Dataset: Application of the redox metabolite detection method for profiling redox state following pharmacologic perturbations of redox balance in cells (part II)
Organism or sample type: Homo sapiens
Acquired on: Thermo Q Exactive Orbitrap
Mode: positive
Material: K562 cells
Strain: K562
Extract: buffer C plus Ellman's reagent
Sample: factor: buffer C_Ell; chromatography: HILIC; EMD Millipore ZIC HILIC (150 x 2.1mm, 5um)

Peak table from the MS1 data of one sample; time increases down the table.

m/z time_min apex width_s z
100.076 7.51 7.9e4 11 -
172.169 7.51 7.7e4 50 -
286.102 7.51 7.6e4 9 -
532.439 7.51 7.1e4 11 -
74.060 7.51 7.1e4 13 -
374.062 7.51 5.7e4 9 -
116.075 7.54 2.5e5 9 -
235.128 7.54 1.2e5 13 -
330.008 7.54 9.7e4 9 -
133.061 7.54 8.5e4 9 -
154.134 7.54 7.7e4 9 -
198.076 7.54 7.1e4 9 -
160.133 7.58 1.0e6 7 -
161.092 7.58 1.5e5 11 -
431.383 7.58 1.2e5 65 -
285.091 7.58 9.8e4 15 -
248.026 7.58 8.0e4 9 -
438.378 7.58 6.9e4 9 -
265.179 7.58 5.3e4 15 -
189.087 7.62 3.5e5 13 -
276.143 7.62 3.2e5 13 -
224.058 7.62 9.1e4 13 -
220.118 7.62 8.2e4 15 -
162.056 7.65 2.0e5 9 -
383.399 7.65 1.3e5 20 -
464.373 7.65 1.2e5 30 -
153.041 7.65 9.7e4 15 -
172.152 7.65 9.4e4 48 -
121.040 7.65 5.8e4 15 -
444.331 7.65 5.7e4 11 -
477.151 7.65 5.2e4 9 -
193.053 7.65 4.9e4 9 -
163.109 7.69 5.5e5 15 -
146.111 7.69 1.4e5 9 -
128.953 7.69 1.4e5 15 -
417.208 7.69 1.3e5 13 -
102.091 7.69 1.2e5 24 -
307.064 7.69 1.2e5 17 -
156.029 7.69 1.1e5 11 -
161.832 7.69 1.0e5 9 -
255.008 7.69 9.6e4 37 -
116.107 7.69 7.3e4 11 -
233.063 7.72 4.2e5 17 -
162.125 7.72 2.0e5 9 -
285.081 7.72 1.3e5 15 -
610.182 7.72 8.0e4 52 -
84.044 7.72 5.6e4 11 -
236.014 7.76 5.5e5 30 -
279.101 7.76 2.4e5 147 -
208.169 7.76 1.6e5 69 -
450.022 7.76 1.1e5 26 -
162.088 7.76 9.0e4 15 -
876.075 7.76 7.5e4 9 -
146.980 7.80 1.9e5 56 -
251.075 7.80 1.2e5 15 -
134.081 7.80 1.2e5 17 -
225.098 7.80 9.9e4 20 -
416.554 7.80 7.9e4 11 -
230.186 7.83 8.0e5 22 1
405.569 7.83 3.1e5 15 -
392.192 7.83 1.5e5 15 -
854.094 7.83 1.3e5 15 -
440.205 7.83 1.2e5 26 -
325.143 7.83 8.7e4 37 -
115.123 7.83 8.1e4 26 -
360.362 7.83 6.3e4 20 -
129.102 7.83 5.6e4 9 -
172.133 7.83 4.5e4 9 -
277.089 7.87 6.2e5 13 -
213.063 7.87 3.9e5 15 -
832.112 7.87 3.1e5 15 1
244.079 7.87 2.1e5 37 -
89.034 7.87 1.9e5 15 -
407.110 7.87 1.7e5 15 -
112.076 7.87 1.7e5 13 -
221.113 7.87 1.5e5 11 -
413.083 7.87 1.5e5 15 -
129.066 7.87 1.4e5 9 -
226.025 7.87 1.2e5 22 -
596.215 7.87 1.2e5 11 -
590.123 7.87 1.0e5 15 -
758.566 7.87 9.4e4 9 -
173.055 7.87 8.8e4 20 -
789.617 7.87 8.8e4 15 -
192.086 7.87 8.8e4 9 -
212.087 7.87 8.2e4 11 -
407.074 7.87 7.4e4 9 -
157.097 7.87 7.4e4 20 -
227.175 7.87 7.0e4 30 -
307.026 7.87 6.7e4 13 -
261.242 7.87 5.7e4 15 -
156.102 7.91 8.5e5 15 -
219.026 7.91 5.7e5 13 -
213.123 7.91 5.4e5 15 -
147.022 7.91 4.7e5 24 -
391.101 7.91 4.5e5 15 1
261.120 7.91 3.1e5 20 -
235.080 7.91 2.4e5 20 -
386.146 7.91 1.7e5 13 -
414.140 7.91 1.3e5 13 -
163.060 7.91 1.3e5 20 -
220.070 7.91 1.2e5 9 -
390.105 7.91 1.1e5 15 -
130.142 7.91 9.9e4 28 -
184.181 7.91 9.9e4 39 -
787.600 7.91 9.2e4 11 -
281.029 7.91 7.4e4 15 -
399.080 7.91 7.2e4 11 -
591.106 7.91 7.0e4 13 -
414.177 7.91 6.8e4 13 -
248.124 7.91 6.6e4 26 -
762.590 7.91 6.5e4 28 -
394.082 7.91 5.9e4 9 -
429.057 7.91 4.9e4 9 -
160.043 7.91 4.4e4 20 -
249.107 7.94 8.6e5 13 1
145.049 7.94 7.4e5 15 -
198.097 7.94 7.0e5 15 -
376.026 7.94 5.9e5 37 -
241.129 7.94 5.0e5 11 -
127.039 7.94 4.2e5 17 -
85.028 7.94 4.0e5 17 -
316.187 7.94 1.6e5 13 -
406.131 7.94 1.6e5 39 -
274.187 7.94 1.4e5 17 -
147.162 7.94 1.4e5 37 -
143.081 7.94 1.3e5 13 -
401.113 7.94 1.2e5 22 -
256.081 7.94 1.1e5 15 -
222.097 7.94 1.0e5 22 -
374.062 7.94 1.0e5 20 -
171.090 7.94 9.4e4 41 -
212.084 7.94 9.3e4 13 -
186.160 7.94 8.8e4 15 -
188.176 7.94 8.7e4 17 -
203.183 7.94 7.8e4 30 -
248.016 7.94 7.6e4 17 -
271.089 7.94 7.5e4 9 -
355.233 7.94 7.4e4 11 -
215.223 7.94 7.1e4 17 -
186.076 7.94 7.0e4 28 -
220.118 7.94 6.8e4 11 -
440.267 7.94 6.2e4 22 -
126.055 7.94 5.4e4 20 -
170.129 7.94 5.1e4 13 -
482.404 7.94 4.8e4 15 -
364.136 7.94 4.5e4 9 -
314.084 7.98 4.6e5 15 1
274.091 7.98 4.3e5 15 -
244.129 7.98 3.8e5 17 -
168.049 7.98 3.4e5 13 -
204.009 7.98 2.7e5 11 -
130.086 7.98 2.5e5 15 -
405.188 7.98 1.9e5 20 -
172.096 7.98 9.0e4 50 -
246.108 7.98 7.9e4 13 -
102.055 7.98 7.1e4 13 -
328.105 7.98 6.5e4 9 -
189.123 7.98 5.7e4 15 -
114.055 7.98 4.9e4 11 -
330.058 7.98 4.5e4 9 -
384.063 7.98 4.5e4 9 -
128.953 7.98 4.5e4 11 -
149.026 8.01 7.3e5 13 -
167.056 8.01 3.9e5 11 1
236.149 8.01 1.7e5 15 -
226.082 8.01 1.3e5 30 -
210.017 8.01 1.2e5 11 -
172.067 8.01 8.3e4 13 -
145.170 8.01 7.1e4 15 -
174.128 8.01 5.4e4 15 -
181.008 8.05 1.1e5 20 -
205.086 8.05 7.4e4 32 -
251.185 8.05 7.3e4 24 -
471.292 8.05 6.7e4 13 -
304.247 8.05 6.7e4 11 -
120.081 8.05 6.2e4 17 -
438.378 8.05 5.6e4 13 -
664.459 8.05 4.7e4 13 -
219.195 8.05 4.7e4 13 -
224.113 8.09 2.1e5 17 -
269.110 8.09 8.4e4 11 -
399.249 8.09 7.0e4 26 -
243.108 8.09 4.9e4 17 -
247.128 8.12 7.7e5 17 1
279.118 8.12 7.1e5 17 -
209.003 8.12 3.2e5 11 -
203.066 8.12 1.7e5 13 -
231.145 8.12 1.6e5 13 -
377.030 8.12 1.3e5 15 -
242.123 8.12 1.3e5 11 -
225.048 8.12 9.9e4 11 -
100.076 8.12 8.7e4 17 -
250.187 8.12 4.9e4 9 -
530.997 8.16 3.2e5 9 -
207.086 8.16 2.2e5 13 -
270.154 8.16 1.2e5 9 -
150.076 8.16 8.4e4 15 -
246.000 8.16 6.8e4 24 -
261.108 8.16 6.7e4 15 -
